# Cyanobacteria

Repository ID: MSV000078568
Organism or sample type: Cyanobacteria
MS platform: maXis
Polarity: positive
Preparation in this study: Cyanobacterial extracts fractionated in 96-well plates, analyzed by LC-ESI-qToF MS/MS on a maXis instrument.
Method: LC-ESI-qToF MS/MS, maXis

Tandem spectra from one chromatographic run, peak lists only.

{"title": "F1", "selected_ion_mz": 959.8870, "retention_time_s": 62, "peaks": [[873.514, 100], [775.110, 92], [178.944, 84], [957.979, 78], [955.698, 76], [194.083, 74]]}

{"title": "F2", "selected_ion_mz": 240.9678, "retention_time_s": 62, "peaks": [[162.973, 100], [180.983, 58], [192.970, 9], [207.996, 9], [88.939, 8], [138.090, 8], [164.979, 8], [165.903, 7], [163.962, 7], [181.984, 7], [195.973, 7], [197.972, 6], [148.990, 6], [182.983, 6]]}

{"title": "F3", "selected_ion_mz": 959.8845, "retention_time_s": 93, "peaks": [[135.051, 100], [831.925, 85], [268.869, 82], [346.046, 82], [896.013, 82], [319.221, 80], [379.825, 70], [722.604, 70], [756.778, 70], [840.701, 69], [179.016, 67], [821.484, 67], [941.487, 67]]}

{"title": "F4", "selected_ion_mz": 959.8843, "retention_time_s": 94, "peaks": [[189.022, 100], [325.064, 83], [796.682, 81], [899.662, 73], [163.060, 64], [738.735, 64], [787.922, 64], [806.276, 61], [711.659, 56], [712.764, 56], [730.306, 56], [730.666, 56], [948.705, 56], [832.655, 55]]}

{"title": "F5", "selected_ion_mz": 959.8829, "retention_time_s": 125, "peaks": [[895.709, 100], [773.760, 98], [761.999, 84], [414.371, 82], [774.630, 78], [957.980, 78], [277.171, 74], [591.696, 74], [720.263, 74], [367.971, 70], [773.716, 70], [958.040, 66]]}

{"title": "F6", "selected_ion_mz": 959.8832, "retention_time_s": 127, "peaks": [[797.751, 100], [958.070, 100], [465.833, 98], [171.027, 91], [462.352, 85], [249.109, 74], [739.737, 70], [786.946, 70], [840.714, 70], [721.691, 69], [949.972, 69], [880.748, 67]]}

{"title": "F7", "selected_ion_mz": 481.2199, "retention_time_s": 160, "peaks": [[463.980, 100], [440.284, 86], [449.100, 85], [325.051, 81], [449.184, 78], [327.077, 76], [242.920, 75], [371.914, 75], [416.319, 75], [356.907, 73], [403.036, 71], [403.248, 71], [181.016, 69], [337.107, 69]]}

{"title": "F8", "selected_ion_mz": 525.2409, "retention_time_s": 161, "peaks": [[430.848, 100], [415.146, 98], [426.892, 97], [523.300, 93], [304.989, 87], [465.993, 87], [307.870, 85], [292.900, 73], [444.041, 72], [296.744, 65], [336.976, 65], [427.888, 65], [260.017, 63], [481.458, 63]]}

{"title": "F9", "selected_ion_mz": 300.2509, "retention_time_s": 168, "peaks": [[140.144, 100], [257.243, 44], [263.735, 44], [209.152, 35], [235.178, 35], [234.055, 34], [240.989, 33], [288.077, 31], [264.737, 30], [278.051, 30], [205.133, 29], [258.258, 28], [168.050, 27], [191.093, 26]]}

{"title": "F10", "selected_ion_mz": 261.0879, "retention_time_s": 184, "peaks": [[183.134, 100], [199.083, 91], [184.154, 80], [202.170, 78], [259.127, 76], [223.952, 74], [171.030, 73], [177.073, 73], [251.063, 73], [156.136, 72], [185.103, 72], [184.108, 70], [233.103, 70], [101.007, 68]]}

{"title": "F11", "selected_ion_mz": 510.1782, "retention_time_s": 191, "peaks": [[508.249, 100], [278.211, 95], [450.163, 95], [508.209, 84], [466.169, 83], [452.174, 82], [464.194, 80], [404.165, 63], [279.214, 60], [490.247, 57], [494.199, 55], [334.096, 50], [420.145, 47], [431.211, 47]]}

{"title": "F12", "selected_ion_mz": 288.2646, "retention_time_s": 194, "peaks": [[286.312, 100], [273.184, 91], [102.093, 80], [273.233, 72], [123.077, 65], [209.120, 64], [229.121, 63], [246.274, 63], [247.059, 59], [257.162, 58], [117.066, 56], [115.058, 55], [217.126, 55], [188.118, 53]]}

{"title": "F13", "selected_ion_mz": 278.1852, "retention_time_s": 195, "peaks": [[261.148, 100], [203.104, 65], [232.050, 38], [238.123, 33], [215.143, 33], [211.907, 30], [183.019, 30], [182.965, 29], [261.189, 28], [189.137, 27], [245.036, 27], [225.044, 27], [161.021, 26], [180.142, 26]]}

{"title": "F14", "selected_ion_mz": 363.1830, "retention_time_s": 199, "peaks": [[361.197, 100], [136.937, 67], [284.011, 67], [353.669, 67], [293.125, 66], [297.196, 65], [259.026, 62], [162.974, 61], [206.130, 59], [264.088, 59], [304.009, 59], [102.982, 58], [220.092, 57], [225.208, 57]]}

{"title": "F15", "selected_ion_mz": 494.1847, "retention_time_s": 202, "peaks": [[492.203, 100], [278.203, 51], [492.243, 50], [305.090, 43], [393.166, 41], [252.791, 40], [371.104, 40], [336.066, 39], [466.701, 38], [278.140, 38], [311.150, 35], [409.054, 35], [158.975, 35], [198.046, 34]]}

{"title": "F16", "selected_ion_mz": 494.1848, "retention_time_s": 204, "peaks": [[474.245, 100], [492.216, 66], [278.210, 43], [491.235, 33], [475.253, 27], [491.177, 23], [430.248, 21], [418.346, 19], [296.048, 19], [347.177, 18], [460.245, 18], [218.063, 18], [400.957, 18], [313.034, 17]]}

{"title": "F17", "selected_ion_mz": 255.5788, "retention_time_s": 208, "peaks": [[240.087, 100], [231.103, 97], [165.053, 82], [121.103, 80], [110.981, 70], [239.092, 65], [178.946, 62], [238.994, 60], [143.035, 57], [145.003, 54], [215.110, 54], [217.097, 54], [161.795, 53], [195.901, 51]]}

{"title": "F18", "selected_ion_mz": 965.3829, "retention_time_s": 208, "peaks": [[494.228, 100], [496.224, 24], [495.231, 21], [497.227, 6]]}

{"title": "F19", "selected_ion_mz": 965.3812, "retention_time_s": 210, "peaks": [[494.228, 100], [496.224, 34], [495.231, 27], [497.229, 7]]}

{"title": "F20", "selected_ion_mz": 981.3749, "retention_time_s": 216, "peaks": [[494.226, 100], [492.210, 63], [496.223, 49], [495.228, 49], [510.223, 45], [511.220, 39], [512.216, 24], [493.215, 18], [460.174, 14], [497.230, 10], [240.050, 9], [221.058, 9], [488.267, 9], [499.178, 9]]}

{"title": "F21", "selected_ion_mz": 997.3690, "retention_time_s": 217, "peaks": [[510.220, 100], [511.224, 34], [512.221, 29], [492.213, 17], [336.060, 10], [460.186, 10], [260.092, 6], [514.234, 6], [350.074, 6], [461.183, 6], [478.199, 5], [230.077, 5], [295.057, 4], [338.066, 4]]}

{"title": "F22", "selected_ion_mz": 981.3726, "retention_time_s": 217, "peaks": [[494.227, 100], [496.222, 40], [510.221, 38], [492.210, 33], [495.232, 21], [512.214, 15], [493.216, 9], [513.216, 8], [336.066, 7], [350.075, 7], [314.114, 7], [511.225, 7], [488.239, 7], [458.213, 6]]}

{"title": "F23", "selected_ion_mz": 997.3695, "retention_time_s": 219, "peaks": [[510.222, 100], [512.220, 35], [511.227, 26], [492.211, 13], [513.222, 9], [460.184, 8], [336.060, 8], [295.058, 7], [350.078, 7], [260.088, 6], [493.214, 5], [338.057, 5]]}

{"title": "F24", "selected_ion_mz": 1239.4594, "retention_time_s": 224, "peaks": [[751.833, 100], [750.833, 48], [752.826, 43], [752.332, 39], [321.051, 26], [508.707, 23], [507.211, 22], [751.334, 21], [997.437, 21], [473.198, 21], [508.207, 20], [303.067, 20], [753.337, 19], [995.946, 19]]}

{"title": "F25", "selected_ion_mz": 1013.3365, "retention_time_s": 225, "peaks": [[526.195, 100], [527.197, 44], [528.195, 43], [510.222, 18], [529.189, 13], [352.042, 12], [524.231, 11], [293.145, 9], [278.146, 8], [508.177, 8], [179.144, 8], [532.203, 8], [496.169, 8], [494.175, 8]]}

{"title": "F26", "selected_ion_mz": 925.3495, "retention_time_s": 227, "peaks": [[922.011, 100], [510.222, 81], [437.192, 71], [438.198, 29], [512.217, 27], [923.011, 25], [511.227, 19], [492.214, 10], [295.057, 9], [513.221, 7], [336.060, 7], [789.989, 5], [460.180, 5], [260.089, 5]]}

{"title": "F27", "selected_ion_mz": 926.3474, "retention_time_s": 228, "peaks": [[922.007, 100], [510.221, 98], [923.010, 76], [437.193, 69], [512.217, 27], [511.224, 26], [438.196, 24], [924.011, 19], [338.060, 14], [494.204, 12], [789.987, 11], [492.213, 11], [462.194, 10], [440.218, 9]]}

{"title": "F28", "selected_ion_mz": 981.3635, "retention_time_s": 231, "peaks": [[492.210, 100], [510.222, 99], [494.224, 77], [512.221, 43], [495.227, 40], [336.060, 38], [511.224, 32], [496.233, 30], [456.217, 22], [513.226, 21], [458.214, 21], [488.238, 18], [493.213, 16], [460.185, 14]]}

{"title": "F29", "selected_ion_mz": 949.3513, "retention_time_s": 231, "peaks": [[462.203, 100], [463.206, 32], [464.201, 25], [478.233, 12], [510.220, 11], [465.209, 10], [492.216, 9], [479.240, 7], [480.232, 5]]}

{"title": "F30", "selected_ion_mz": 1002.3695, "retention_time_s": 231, "peaks": [[510.223, 100], [512.222, 89], [511.225, 47], [513.224, 23], [336.061, 21], [338.058, 17], [494.208, 11], [460.185, 10], [514.224, 7], [495.210, 6], [297.056, 6], [492.211, 6], [493.213, 5], [462.193, 5]]}

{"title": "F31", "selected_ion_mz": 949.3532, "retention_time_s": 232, "peaks": [[462.202, 100], [464.200, 30], [463.206, 19], [478.236, 19], [510.220, 16], [480.228, 6], [336.061, 6], [479.235, 6], [494.231, 5], [324.057, 5], [465.201, 5], [495.232, 5], [492.216, 4]]}

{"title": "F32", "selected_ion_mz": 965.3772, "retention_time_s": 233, "peaks": [[478.231, 100], [480.231, 44], [492.210, 36], [494.218, 35], [479.235, 26], [510.219, 24], [512.220, 21], [493.215, 18], [336.060, 15], [496.222, 10], [481.237, 9], [511.221, 8], [495.218, 7], [475.216, 5]]}

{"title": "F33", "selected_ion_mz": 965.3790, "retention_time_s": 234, "peaks": [[478.232, 100], [494.220, 48], [480.229, 40], [479.236, 38], [492.210, 36], [510.221, 35], [336.055, 26], [493.214, 26], [512.218, 20], [338.063, 16], [496.226, 16], [481.238, 12], [495.221, 9], [460.192, 8]]}

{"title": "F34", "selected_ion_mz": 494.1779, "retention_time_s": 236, "peaks": [[492.211, 100], [314.097, 25], [315.103, 21], [220.053, 18], [185.019, 17], [457.249, 12], [399.150, 11], [334.161, 10], [185.997, 9], [214.079, 9], [405.027, 9], [482.213, 9], [359.139, 9], [221.058, 9]]}

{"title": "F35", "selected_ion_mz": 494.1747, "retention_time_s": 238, "peaks": [[492.210, 100], [315.100, 17], [278.208, 13], [286.060, 10], [316.099, 9], [315.130, 9], [476.226, 7], [492.291, 6], [264.108, 6], [397.652, 6], [91.052, 6], [221.117, 5], [467.187, 5], [487.814, 5]]}

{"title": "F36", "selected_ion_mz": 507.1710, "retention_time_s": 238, "peaks": [[336.061, 100], [492.212, 40], [462.198, 33], [350.073, 20], [478.195, 19], [230.078, 17], [251.028, 16], [477.196, 15], [476.196, 12], [295.053, 12], [260.092, 12], [308.070, 11], [460.183, 11], [324.059, 11]]}

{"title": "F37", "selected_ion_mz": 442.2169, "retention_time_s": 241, "peaks": [[410.210, 100], [412.205, 28], [411.210, 24], [201.031, 24], [118.067, 23], [130.920, 23], [147.044, 23], [160.156, 21], [95.046, 21], [176.155, 21], [222.160, 19], [329.832, 19], [217.038, 19], [364.217, 19]]}

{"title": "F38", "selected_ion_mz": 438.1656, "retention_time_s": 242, "peaks": [[410.210, 100], [286.067, 60], [218.061, 50], [201.033, 41], [137.059, 34], [180.061, 34], [380.699, 34], [435.278, 34], [375.082, 33], [361.186, 32], [109.063, 31], [377.050, 31], [198.079, 31], [207.174, 31]]}

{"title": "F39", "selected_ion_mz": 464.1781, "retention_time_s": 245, "peaks": [[462.209, 100], [448.260, 94], [440.842, 60], [390.129, 57], [134.100, 55], [195.943, 55], [349.933, 55], [438.206, 55], [460.305, 53], [276.195, 51], [363.090, 51], [384.829, 51], [390.160, 51], [264.091, 50]]}

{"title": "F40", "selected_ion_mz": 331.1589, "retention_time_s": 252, "peaks": [[280.985, 100], [131.954, 87], [155.058, 87], [221.156, 87], [143.142, 85], [329.132, 83], [207.174, 82], [306.339, 82], [261.946, 78], [256.104, 77], [157.101, 75], [189.041, 75], [171.098, 73], [220.934, 72]]}

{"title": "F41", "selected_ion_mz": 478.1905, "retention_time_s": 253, "peaks": [[476.222, 100], [278.211, 58], [399.198, 52], [318.860, 50], [180.153, 49], [415.016, 47], [279.998, 46], [294.055, 44], [323.231, 42], [367.129, 42], [227.048, 41], [351.215, 41], [243.976, 40], [385.846, 40]]}

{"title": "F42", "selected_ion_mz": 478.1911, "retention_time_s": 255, "peaks": [[445.223, 100], [444.209, 71], [438.049, 60], [359.947, 57], [460.227, 56], [275.086, 55], [338.303, 53], [353.206, 53], [450.248, 53], [407.169, 52], [270.979, 51], [476.225, 51], [373.147, 50], [400.734, 50]]}

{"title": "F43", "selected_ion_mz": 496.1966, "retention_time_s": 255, "peaks": [[494.214, 100], [478.233, 36], [336.132, 30], [432.750, 29], [119.088, 25], [275.082, 25], [437.120, 25], [479.235, 25], [226.955, 24], [407.876, 24], [278.213, 22], [465.211, 22], [95.085, 21], [480.236, 21]]}

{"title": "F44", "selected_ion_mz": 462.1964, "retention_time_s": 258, "peaks": [[330.903, 100], [309.835, 89], [369.156, 87], [446.203, 83], [165.082, 79], [159.000, 75], [251.180, 75], [356.129, 75], [409.160, 75], [288.155, 73], [252.035, 70], [337.105, 67], [355.130, 67], [441.056, 67]]}

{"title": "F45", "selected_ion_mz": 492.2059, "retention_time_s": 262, "peaks": [[233.039, 100], [489.266, 61], [261.176, 55], [369.362, 54], [466.822, 52], [470.194, 52], [109.101, 49], [215.093, 48], [399.782, 48], [314.102, 47], [161.082, 46], [394.884, 46], [442.246, 46], [220.937, 45]]}

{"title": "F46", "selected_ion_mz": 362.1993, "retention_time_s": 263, "peaks": [[301.168, 100], [203.102, 98], [166.092, 91], [318.144, 81], [258.028, 77], [184.119, 70], [276.164, 69], [265.098, 64], [256.891, 63], [287.102, 56], [317.149, 56], [341.196, 56], [203.136, 54], [226.179, 54]]}

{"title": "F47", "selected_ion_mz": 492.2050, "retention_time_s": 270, "peaks": [[278.206, 100], [415.425, 88], [415.227, 81], [190.049, 80], [333.878, 80], [326.235, 77], [432.200, 77], [450.201, 77], [430.179, 73], [289.921, 70], [308.914, 70], [430.976, 70], [478.229, 70], [225.080, 69]]}

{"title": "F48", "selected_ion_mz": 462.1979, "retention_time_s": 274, "peaks": [[460.222, 100], [459.255, 90], [428.221, 53], [427.221, 52], [202.044, 46], [261.087, 46], [133.104, 42], [108.078, 40], [379.005, 40], [220.066, 39], [400.165, 38], [255.249, 36], [258.099, 36], [396.115, 36]]}

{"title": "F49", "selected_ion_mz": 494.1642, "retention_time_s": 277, "peaks": [[492.250, 100], [478.231, 16], [466.237, 15], [479.228, 12], [364.192, 12], [265.144, 12], [109.101, 11], [101.927, 11], [283.154, 10], [364.971, 10], [245.046, 10], [387.979, 10], [481.236, 10], [354.876, 10]]}

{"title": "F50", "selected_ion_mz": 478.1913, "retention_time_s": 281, "peaks": [[476.218, 100], [475.725, 77], [475.225, 66], [424.214, 55]]}

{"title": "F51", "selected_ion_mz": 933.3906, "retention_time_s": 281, "peaks": [[478.234, 100], [480.231, 33], [479.237, 26], [481.234, 7]]}

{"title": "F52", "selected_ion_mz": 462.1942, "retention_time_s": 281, "peaks": [[427.227, 100], [428.227, 41], [220.055, 24], [459.250, 24], [460.223, 15], [426.223, 13], [185.016, 12], [164.069, 11], [460.255, 11], [202.044, 10], [157.021, 10], [429.233, 10], [221.061, 10], [165.074, 8]]}

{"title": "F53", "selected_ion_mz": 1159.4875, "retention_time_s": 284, "peaks": [[475.225, 100], [476.226, 90], [475.726, 59], [476.725, 44], [703.846, 39], [704.344, 32], [702.844, 32], [477.224, 27], [703.348, 22], [704.845, 17], [705.344, 11], [494.198, 10], [456.250, 9], [705.846, 8]]}

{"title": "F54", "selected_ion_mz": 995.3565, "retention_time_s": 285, "peaks": [[540.202, 100], [494.197, 48], [478.234, 43], [432.196, 36], [438.172, 35], [542.202, 30], [541.206, 21], [439.175, 16], [440.171, 12], [496.197, 11], [433.203, 11], [434.196, 10], [495.202, 10], [543.203, 8]]}

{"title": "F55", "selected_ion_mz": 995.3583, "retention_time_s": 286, "peaks": [[540.202, 100], [478.234, 48], [494.197, 42], [438.172, 38], [541.208, 38], [432.198, 34], [542.203, 32], [496.194, 20], [440.169, 20], [434.192, 14], [495.202, 13], [433.200, 11], [439.176, 10], [456.179, 8]]}

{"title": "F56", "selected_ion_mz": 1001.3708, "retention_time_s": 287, "peaks": [[478.233, 100], [480.229, 36], [479.236, 29], [542.202, 17], [540.202, 16], [496.196, 15], [541.206, 10], [481.233, 10], [494.194, 9], [440.168, 7], [438.172, 6], [439.177, 5], [495.199, 4], [434.194, 4]]}

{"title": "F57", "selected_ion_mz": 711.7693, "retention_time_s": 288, "peaks": [[484.210, 100], [424.223, 69], [483.209, 62], [456.251, 39], [483.710, 36], [482.223, 32], [510.171, 31], [426.222, 28], [513.179, 26], [485.208, 24], [485.710, 21], [484.711, 18], [201.029, 17], [486.713, 17]]}

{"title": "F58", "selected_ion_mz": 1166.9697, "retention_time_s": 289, "peaks": [[711.830, 100], [477.222, 79], [456.248, 78], [711.333, 66], [424.227, 65], [483.208, 63], [510.170, 62], [483.710, 61], [476.225, 53], [710.833, 52], [476.724, 52], [484.206, 44], [484.715, 44], [712.829, 43]]}

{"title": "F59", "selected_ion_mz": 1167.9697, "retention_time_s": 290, "peaks": [[711.832, 100], [456.251, 95], [483.212, 92], [424.223, 83], [710.832, 54], [510.167, 54], [484.211, 51], [712.831, 50], [483.712, 48], [457.250, 46], [712.334, 46], [484.707, 39], [711.330, 34], [713.334, 33]]}

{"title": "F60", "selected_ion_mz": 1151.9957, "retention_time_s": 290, "peaks": [[475.225, 100], [475.726, 36], [702.844, 35], [476.225, 21], [703.345, 21], [703.847, 19], [468.237, 16], [467.235, 11], [456.252, 10], [494.198, 9], [695.854, 9], [468.735, 8], [476.724, 7], [467.736, 6]]}

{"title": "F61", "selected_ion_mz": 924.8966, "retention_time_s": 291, "peaks": [[456.251, 100], [475.224, 57], [424.225, 52], [922.009, 47], [458.248, 21], [702.842, 18], [457.253, 17], [426.222, 14], [425.226, 14], [923.011, 13], [703.842, 13], [703.348, 13], [494.197, 12], [476.222, 12]]}

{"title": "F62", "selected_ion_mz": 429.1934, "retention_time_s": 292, "peaks": [[426.222, 100], [427.225, 51], [220.055, 24], [164.072, 15], [202.045, 10], [370.240, 9], [185.022, 9], [408.203, 8], [136.075, 8], [183.016, 7], [157.039, 7], [221.062, 6], [217.045, 6], [222.170, 6]]}

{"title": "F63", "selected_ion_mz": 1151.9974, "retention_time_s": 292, "peaks": [[475.224, 100], [702.846, 34], [475.725, 34], [476.224, 19], [703.348, 18], [703.846, 12], [468.233, 11], [494.197, 11], [467.232, 10], [456.251, 9], [695.853, 9], [467.739, 9], [468.735, 8], [694.862, 8]]}

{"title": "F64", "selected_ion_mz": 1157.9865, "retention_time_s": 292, "peaks": [[475.225, 100], [476.225, 67], [475.727, 45], [476.724, 25], [702.847, 25], [703.844, 24], [703.346, 22], [704.346, 18], [477.224, 14], [704.848, 14], [705.345, 8], [456.252, 6], [477.726, 6], [494.199, 6]]}

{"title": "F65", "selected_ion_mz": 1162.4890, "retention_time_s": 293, "peaks": [[476.223, 100], [475.225, 92], [475.726, 54], [703.845, 43], [476.725, 42], [704.347, 32], [477.222, 25], [702.847, 23], [704.846, 20], [703.346, 20], [705.344, 15], [477.725, 13], [456.250, 13], [494.195, 9]]}

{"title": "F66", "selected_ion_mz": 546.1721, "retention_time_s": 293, "peaks": [[478.233, 100], [479.236, 65], [480.229, 54], [481.229, 19], [497.199, 14], [456.244, 13], [364.845, 10], [171.046, 10], [504.208, 10], [298.165, 9], [512.211, 9], [424.227, 9], [398.205, 8], [438.140, 8]]}

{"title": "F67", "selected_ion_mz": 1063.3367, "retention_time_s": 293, "peaks": [[478.233, 100], [608.191, 45], [609.190, 32], [610.183, 29], [479.236, 22], [480.231, 20], [562.186, 19], [432.191, 14], [610.269, 12], [565.197, 11], [564.195, 10], [500.238, 9], [440.150, 8], [367.957, 7]]}

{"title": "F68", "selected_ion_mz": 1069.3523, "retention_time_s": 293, "peaks": [[478.232, 100], [480.233, 48], [479.235, 42], [434.195, 13], [481.228, 13], [610.188, 12], [611.194, 11], [609.191, 6], [416.233, 6], [614.155, 5], [475.864, 5], [219.202, 5], [478.158, 5], [608.182, 5]]}

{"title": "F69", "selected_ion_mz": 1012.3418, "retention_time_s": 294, "peaks": [[557.191, 100], [478.232, 36], [559.192, 35], [558.202, 30], [556.179, 28], [512.179, 26], [558.172, 24], [438.170, 20], [495.213, 14], [510.169, 13], [432.197, 12], [474.191, 12], [441.172, 12], [560.184, 12]]}

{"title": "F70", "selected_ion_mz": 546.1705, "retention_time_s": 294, "peaks": [[478.233, 100], [480.232, 30], [479.236, 26], [498.195, 9], [466.230, 8], [161.100, 7], [170.035, 7], [118.066, 6], [345.145, 6], [479.146, 6], [502.192, 6], [362.155, 6], [481.236, 6], [330.202, 6]]}

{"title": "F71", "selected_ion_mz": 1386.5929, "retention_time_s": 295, "peaks": [[475.225, 100], [476.223, 64], [475.725, 45], [476.725, 33], [477.224, 28], [703.849, 19], [702.844, 17], [704.846, 12], [703.346, 11], [477.720, 10], [704.350, 10], [931.967, 8], [478.219, 7], [931.460, 7]]}

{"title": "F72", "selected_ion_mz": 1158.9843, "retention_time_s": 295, "peaks": [[475.225, 100], [476.224, 70], [475.726, 53], [476.725, 39], [703.843, 35], [702.846, 33], [704.347, 25], [703.345, 23], [477.220, 21], [705.342, 16], [704.841, 15], [477.724, 9], [456.249, 6], [478.224, 6]]}

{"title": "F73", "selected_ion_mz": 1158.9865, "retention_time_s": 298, "peaks": [[475.225, 100], [703.843, 73], [475.729, 64], [476.223, 63], [476.727, 53], [705.345, 34], [704.849, 33], [704.346, 33], [477.219, 30], [702.847, 25], [383.152, 22], [494.189, 21], [478.239, 16], [438.170, 15]]}

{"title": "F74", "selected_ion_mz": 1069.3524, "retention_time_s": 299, "peaks": [[478.232, 100], [479.234, 23], [481.231, 19], [480.230, 18], [614.212, 11], [610.186, 10], [557.204, 9], [564.191, 9], [345.001, 8], [451.208, 8], [612.248, 7], [487.152, 7], [319.187, 7], [562.194, 6]]}

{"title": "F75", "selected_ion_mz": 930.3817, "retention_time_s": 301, "peaks": [[478.234, 100], [479.236, 21], [480.231, 16]]}

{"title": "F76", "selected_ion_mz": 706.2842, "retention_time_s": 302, "peaks": [[475.223, 100], [476.224, 71], [476.723, 61], [477.228, 43], [475.725, 32], [477.723, 23], [438.171, 21], [456.250, 18], [424.222, 17], [494.195, 15], [426.221, 14], [703.350, 14], [703.850, 13], [702.848, 12]]}

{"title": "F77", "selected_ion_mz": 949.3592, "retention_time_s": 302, "peaks": [[494.206, 100], [495.212, 55], [478.232, 48], [496.201, 44], [480.228, 33], [492.247, 31], [424.238, 12], [493.252, 10], [497.214, 10], [325.052, 9], [489.730, 8], [406.877, 8], [427.227, 8], [279.048, 8]]}

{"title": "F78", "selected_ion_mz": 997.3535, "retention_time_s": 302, "peaks": [[478.231, 100], [540.201, 81], [542.200, 75], [438.175, 59], [494.198, 46], [541.205, 37], [479.235, 34], [480.231, 31], [496.197, 24], [440.170, 21], [495.195, 17], [432.196, 17], [481.233, 17], [439.177, 14]]}

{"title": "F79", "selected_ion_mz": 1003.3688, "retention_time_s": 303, "peaks": [[478.233, 100], [479.237, 57], [480.232, 55], [546.220, 20], [481.239, 14], [496.189, 12], [548.219, 12], [542.201, 8], [434.195, 8], [543.204, 8], [498.203, 7], [530.182, 7], [541.199, 7], [370.060, 7]]}

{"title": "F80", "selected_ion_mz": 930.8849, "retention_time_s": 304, "peaks": [[478.234, 100], [479.236, 20], [480.231, 16]]}

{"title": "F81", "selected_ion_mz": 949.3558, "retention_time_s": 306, "peaks": [[494.208, 100], [492.247, 49], [496.201, 40], [478.232, 35], [495.206, 25], [480.227, 25], [493.247, 16], [479.232, 16], [481.227, 11], [474.235, 8], [475.727, 7], [461.213, 6], [497.937, 6], [380.169, 6]]}

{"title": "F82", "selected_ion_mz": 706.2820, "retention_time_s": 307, "peaks": [[475.224, 100], [476.225, 97], [475.724, 61], [477.223, 36], [424.225, 36], [494.192, 21], [476.727, 21], [456.251, 20], [438.167, 18], [432.193, 17], [440.174, 16], [426.219, 15], [458.235, 14], [703.843, 14]]}

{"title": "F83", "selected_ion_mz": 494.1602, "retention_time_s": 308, "peaks": [[492.244, 100], [420.190, 52], [426.886, 40], [462.201, 40], [483.217, 39], [415.302, 38], [255.094, 36], [320.092, 36], [356.919, 36], [397.218, 33], [226.947, 33], [437.164, 32], [466.296, 32], [221.160, 31]]}

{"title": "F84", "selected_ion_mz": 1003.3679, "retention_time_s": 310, "peaks": [[478.234, 100], [480.232, 48], [479.239, 35], [481.235, 21], [499.200, 16], [546.209, 14], [554.178, 8], [433.194, 8], [333.127, 7], [478.319, 7], [193.994, 7], [777.285, 7], [421.195, 7], [462.047, 6]]}

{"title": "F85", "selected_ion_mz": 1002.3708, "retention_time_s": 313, "peaks": [[478.232, 100], [480.235, 40], [546.222, 17], [481.243, 15], [542.208, 15], [479.239, 12], [496.196, 12], [439.172, 10], [442.155, 8], [172.050, 8], [547.208, 8], [272.003, 8], [474.185, 8], [410.176, 7]]}

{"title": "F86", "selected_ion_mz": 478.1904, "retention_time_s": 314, "peaks": [[476.223, 100], [475.726, 74], [475.226, 67], [456.251, 30], [438.171, 26]]}

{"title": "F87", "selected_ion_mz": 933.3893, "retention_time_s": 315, "peaks": [[478.233, 100], [480.231, 30], [479.236, 23], [481.233, 7]]}

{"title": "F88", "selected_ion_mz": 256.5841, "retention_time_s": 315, "peaks": [[189.166, 100], [207.175, 61], [190.167, 47], [97.045, 33], [193.113, 30], [183.014, 29], [105.071, 29], [104.060, 28], [208.001, 28], [150.135, 28], [241.147, 28], [79.900, 27], [198.927, 26], [123.116, 26]]}

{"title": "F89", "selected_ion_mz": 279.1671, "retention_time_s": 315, "peaks": [[277.181, 100], [231.069, 97], [173.098, 83], [239.097, 75], [208.090, 71], [177.016, 70], [277.217, 67], [192.042, 66], [191.152, 63], [228.954, 63], [135.114, 62], [206.191, 62], [229.008, 62], [249.097, 61]]}

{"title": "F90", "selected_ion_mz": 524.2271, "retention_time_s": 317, "peaks": [[507.508, 100], [456.267, 83], [436.228, 80], [326.978, 62], [458.227, 62], [348.846, 61], [476.270, 59], [155.004, 54], [475.226, 54], [498.479, 54], [168.973, 52], [520.995, 50], [479.267, 49], [191.003, 48]]}

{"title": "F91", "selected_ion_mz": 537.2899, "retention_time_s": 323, "peaks": [[494.196, 100], [438.175, 47], [458.214, 43], [432.200, 39], [312.182, 38], [342.147, 38], [274.153, 36], [303.165, 34], [262.153, 33], [498.990, 33], [279.191, 32], [439.171, 31], [424.841, 30], [528.488, 30]]}
